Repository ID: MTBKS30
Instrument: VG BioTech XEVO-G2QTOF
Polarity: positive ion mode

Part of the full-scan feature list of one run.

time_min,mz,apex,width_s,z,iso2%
2.72,158.959,6.6e2,1,-,-
2.72,288.015,6.7e2,1,-,-
2.72,1115.205,5.6e2,1,-,-
2.73,354.096,7.0e2,1,-,-
2.73,357.114,5.5e2,1,-,-
2.73,449.196,1.0e3,4,-,-
2.74,132.044,1.5e3,3,-,-
2.74,266.154,8.7e2,1,-,-
2.75,328.116,6.1e2,1,-,-
2.75,307.169,1.6e3,3,-,-
2.75,661.188,9.9e2,1,-,-
2.76,288.119,1.8e3,1,-,-
2.76,145.049,6.0e2,3,-,-
2.76,502.255,1.3e3,3,1,-
2.76,290.118,5.7e2,1,-,-
2.76,454.646,6.6e2,2,2,-
2.77,692.166,8.8e2,2,-,-
2.77,448.202,7.8e2,1,-,-
2.78,674.143,1.1e3,3,-,-
2.78,615.283,9.8e2,2,-,-
2.78,207.101,8.6e2,1,-,-
2.78,516.199,8.6e2,2,1,-
2.78,692.157,7.5e2,1,-,-
2.78,502.248,5.6e2,1,-,-
2.79,137.087,1.1e3,1,-,-
2.79,562.289,6.5e2,2,1,-
2.79,144.079,6.2e2,1,-,-
2.79,132.080,9.9e2,2,-,-
2.79,559.191,9.9e2,3,-,-
2.79,661.165,7.8e2,1,-,-
2.79,237.086,6.2e2,2,-,-
2.79,574.276,6.1e2,1,-,-
2.80,674.152,1.2e3,5,1,-
2.81,120.057,6.0e2,2,-,-
2.82,105.069,1.8e3,4,-,-
2.82,265.151,7.1e2,1,-,-
2.83,661.171,8.1e2,1,-,-
2.83,521.279,6.8e2,2,-,-
2.83,692.158,6.9e2,1,-,-
2.83,556.279,5.8e2,0,-,-
2.83,137.060,6.8e2,3,-,-
2.84,251.140,6.1e2,2,-,-
2.84,913.288,5.9e2,3,1,-
2.85,674.151,1.4e3,6,1,-
2.85,860.285,6.7e2,1,-,-
2.86,158.080,1.1e3,3,-,-
2.86,515.116,8.4e2,2,-,-
2.87,707.182,8.1e2,1,-,-
2.87,454.645,6.5e2,4,-,-
2.87,773.209,1.9e3,1,-,-
2.87,556.275,9.4e2,3,-,-
2.87,710.196,7.0e2,2,-,-
2.87,251.137,5.6e2,2,-,-
2.87,472.240,7.1e2,1,1,-
2.88,387.142,9.1e2,3,-,-
2.88,710.217,7.1e2,2,-,-
2.88,692.152,6.7e2,1,-,-
2.88,178.058,5.8e2,3,-,-
2.88,710.190,5.5e2,1,-,-
2.88,691.186,1.0e3,5,-,-
2.89,207.102,8.7e2,3,-,-
2.89,195.066,2.0e3,3,1,-
2.89,532.200,9.3e2,1,-,-
2.89,659.159,8.7e2,3,-,-
2.89,248.129,6.4e2,1,-,-
2.89,710.202,6.3e2,2,-,-
2.90,692.171,1.0e3,1,-,-
2.90,251.140,8.7e2,1,-,-
2.90,387.145,1.0e3,3,-,-
2.90,675.151,5.9e2,1,-,-
2.90,320.155,9.9e2,3,-,-
2.90,222.116,8.1e2,2,-,-
2.91,532.196,9.8e2,2,-,-
2.91,248.128,7.2e2,2,-,-
2.91,691.197,6.2e2,2,-,-
2.91,775.232,1.4e3,0,-,-
2.91,707.187,8.8e2,4,-,-
2.91,674.163,7.3e2,1,-,-
2.91,454.648,8.4e2,4,1,-
2.92,611.160,7.2e2,2,-,-
2.92,251.139,8.5e2,2,-,-
2.92,532.203,6.0e2,1,-,-
2.93,465.103,1.2e3,3,-,-
2.93,627.155,1.7e3,3,-,-
2.93,205.097,9.5e2,3,-,-
2.93,388.151,7.3e2,5,2,-
2.94,325.095,1.1e3,4,-,-
2.94,183.065,1.2e3,3,1,-
2.94,692.168,8.2e2,2,-,-
2.94,611.173,5.7e2,1,1,-
2.95,325.090,8.0e2,1,-,-
2.95,490.170,7.3e2,2,-,-
2.95,605.234,5.7e2,2,-,-
2.96,658.163,1.5e3,1,-,-
2.96,661.179,5.7e2,1,-,-
2.97,627.147,5.8e2,1,-,-
2.98,658.155,1.2e3,2,-,-
2.98,110.019,5.6e2,2,-,-
2.98,658.142,8.3e2,1,-,-
2.98,251.138,8.4e2,2,-,-
